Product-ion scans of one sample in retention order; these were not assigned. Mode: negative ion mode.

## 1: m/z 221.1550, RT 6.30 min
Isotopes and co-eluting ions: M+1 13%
221.1525; 100

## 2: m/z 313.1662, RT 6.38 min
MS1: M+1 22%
188.9400; 100
205.1220; 81

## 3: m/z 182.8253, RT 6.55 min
182.8253; 100

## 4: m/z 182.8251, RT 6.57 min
182.8259; 100

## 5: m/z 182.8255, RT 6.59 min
106.8344; 100

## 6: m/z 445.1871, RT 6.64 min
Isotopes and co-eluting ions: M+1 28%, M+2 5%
126.9069; 100

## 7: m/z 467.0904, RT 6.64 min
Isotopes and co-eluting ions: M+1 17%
126.9052; 100
242.1597; 40

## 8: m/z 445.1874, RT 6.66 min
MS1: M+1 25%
126.9032; 100

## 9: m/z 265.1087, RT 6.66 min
100.0747; 93
204.9138; 100

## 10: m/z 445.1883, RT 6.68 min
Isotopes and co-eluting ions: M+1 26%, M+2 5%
126.9071; 100

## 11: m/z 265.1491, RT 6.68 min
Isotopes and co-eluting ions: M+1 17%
265.1479; 100

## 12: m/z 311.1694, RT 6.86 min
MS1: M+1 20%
126.9056; 11
188.9394; 18
311.1669; 100

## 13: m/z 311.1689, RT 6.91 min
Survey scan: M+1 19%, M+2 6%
188.9414; 19
311.1700; 100

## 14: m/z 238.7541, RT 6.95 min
238.7543; 100

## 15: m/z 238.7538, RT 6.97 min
238.7558; 100

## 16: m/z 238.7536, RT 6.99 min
221.0679; 100

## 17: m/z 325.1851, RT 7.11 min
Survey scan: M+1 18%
325.1854; 100

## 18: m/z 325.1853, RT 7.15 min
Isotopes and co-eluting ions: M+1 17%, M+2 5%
325.1843; 100

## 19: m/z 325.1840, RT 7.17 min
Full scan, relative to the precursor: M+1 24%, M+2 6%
325.1861; 100

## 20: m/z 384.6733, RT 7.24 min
126.9039; 100

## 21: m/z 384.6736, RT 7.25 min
384.6801; 100

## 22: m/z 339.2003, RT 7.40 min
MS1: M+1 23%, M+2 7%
339.2002; 100

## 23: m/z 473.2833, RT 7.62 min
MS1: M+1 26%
126.9047; 42
473.2834; 100

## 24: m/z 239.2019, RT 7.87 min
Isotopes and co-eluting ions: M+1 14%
156.9532; 54
239.2021; 100

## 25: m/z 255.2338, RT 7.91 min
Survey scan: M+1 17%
255.2352; 100

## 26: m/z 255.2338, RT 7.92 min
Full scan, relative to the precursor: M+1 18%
255.2333; 100

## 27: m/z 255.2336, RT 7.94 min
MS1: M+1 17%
255.2333; 100

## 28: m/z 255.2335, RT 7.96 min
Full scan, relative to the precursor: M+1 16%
255.2331; 100

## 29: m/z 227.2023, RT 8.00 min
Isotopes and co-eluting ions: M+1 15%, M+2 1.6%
126.9052; 7
227.2017; 100

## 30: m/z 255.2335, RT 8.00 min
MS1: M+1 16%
255.2339; 100

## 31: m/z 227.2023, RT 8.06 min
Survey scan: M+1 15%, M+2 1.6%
227.2029; 100

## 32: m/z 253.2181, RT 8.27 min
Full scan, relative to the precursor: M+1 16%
253.2178; 100

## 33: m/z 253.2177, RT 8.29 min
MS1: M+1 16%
206.1433; 25
253.2187; 100

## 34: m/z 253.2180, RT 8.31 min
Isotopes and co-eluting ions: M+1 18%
253.2173; 100

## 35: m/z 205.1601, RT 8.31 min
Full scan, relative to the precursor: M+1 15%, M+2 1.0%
189.1277; 2
205.1598; 100

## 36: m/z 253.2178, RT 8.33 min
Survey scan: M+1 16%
253.2174; 100

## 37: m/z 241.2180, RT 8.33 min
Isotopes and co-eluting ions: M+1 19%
241.2171; 100

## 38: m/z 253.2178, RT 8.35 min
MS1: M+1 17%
253.2177; 100

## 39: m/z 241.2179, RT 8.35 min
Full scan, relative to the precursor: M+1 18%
241.2172; 100

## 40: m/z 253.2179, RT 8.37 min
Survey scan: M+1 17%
235.2072; 7
253.2181; 100

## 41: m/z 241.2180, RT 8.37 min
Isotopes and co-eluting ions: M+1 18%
241.2165; 100

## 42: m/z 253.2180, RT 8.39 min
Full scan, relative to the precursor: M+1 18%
253.2175; 100

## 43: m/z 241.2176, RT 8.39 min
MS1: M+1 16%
222.0695; 16
241.2174; 100

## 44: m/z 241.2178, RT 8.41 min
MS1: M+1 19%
241.2191; 100

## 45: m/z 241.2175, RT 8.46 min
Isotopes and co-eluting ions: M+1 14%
241.2182; 100

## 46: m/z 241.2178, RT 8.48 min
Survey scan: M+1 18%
114.9693; 5
241.2180; 100

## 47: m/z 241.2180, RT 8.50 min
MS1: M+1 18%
112.9864; 8
241.2173; 100

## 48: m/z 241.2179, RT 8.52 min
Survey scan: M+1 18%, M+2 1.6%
241.2183; 100

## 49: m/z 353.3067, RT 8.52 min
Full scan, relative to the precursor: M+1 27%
188.9400; 20
227.1662; 22
335.2935; 32
353.3088; 100

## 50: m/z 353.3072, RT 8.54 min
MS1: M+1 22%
353.3082; 100
353.3359; 7

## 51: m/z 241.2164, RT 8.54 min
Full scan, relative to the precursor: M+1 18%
223.0642; 7
241.2166; 100

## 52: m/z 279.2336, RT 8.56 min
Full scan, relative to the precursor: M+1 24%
279.2344; 100

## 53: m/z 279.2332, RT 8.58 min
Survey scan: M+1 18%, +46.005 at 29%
279.2345; 100

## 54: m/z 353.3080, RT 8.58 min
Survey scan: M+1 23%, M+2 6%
223.1322; 12
353.3064; 100

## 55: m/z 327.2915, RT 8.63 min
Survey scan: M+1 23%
281.2529; 21
297.2816; 100
298.2806; 31
298.2885; 31
327.2943; 19

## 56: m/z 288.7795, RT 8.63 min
126.9066; 100

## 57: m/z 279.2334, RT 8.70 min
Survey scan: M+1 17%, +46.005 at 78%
219.1368; 26
261.2238; 25
279.2360; 100

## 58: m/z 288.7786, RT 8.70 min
126.9056; 100

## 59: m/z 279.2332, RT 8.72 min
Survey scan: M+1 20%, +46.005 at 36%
261.2232; 73
279.2352; 100

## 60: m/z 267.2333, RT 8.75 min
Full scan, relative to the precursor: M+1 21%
267.2335; 100

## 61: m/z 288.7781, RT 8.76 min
126.9030; 100

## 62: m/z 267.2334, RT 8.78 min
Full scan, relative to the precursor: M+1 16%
267.2343; 100

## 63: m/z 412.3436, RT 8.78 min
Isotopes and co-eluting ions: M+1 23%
365.1658; 100

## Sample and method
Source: Asparagopsis taxiformis
MS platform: Bruker timsTOF
Run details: material: gametophyte thalli; time: Summer; sampling year: 2022; chromatography: Reversed phase; Phenomenex Kinetex C18 (50 x 2.1mm,1.7um); sample source: sample
Title: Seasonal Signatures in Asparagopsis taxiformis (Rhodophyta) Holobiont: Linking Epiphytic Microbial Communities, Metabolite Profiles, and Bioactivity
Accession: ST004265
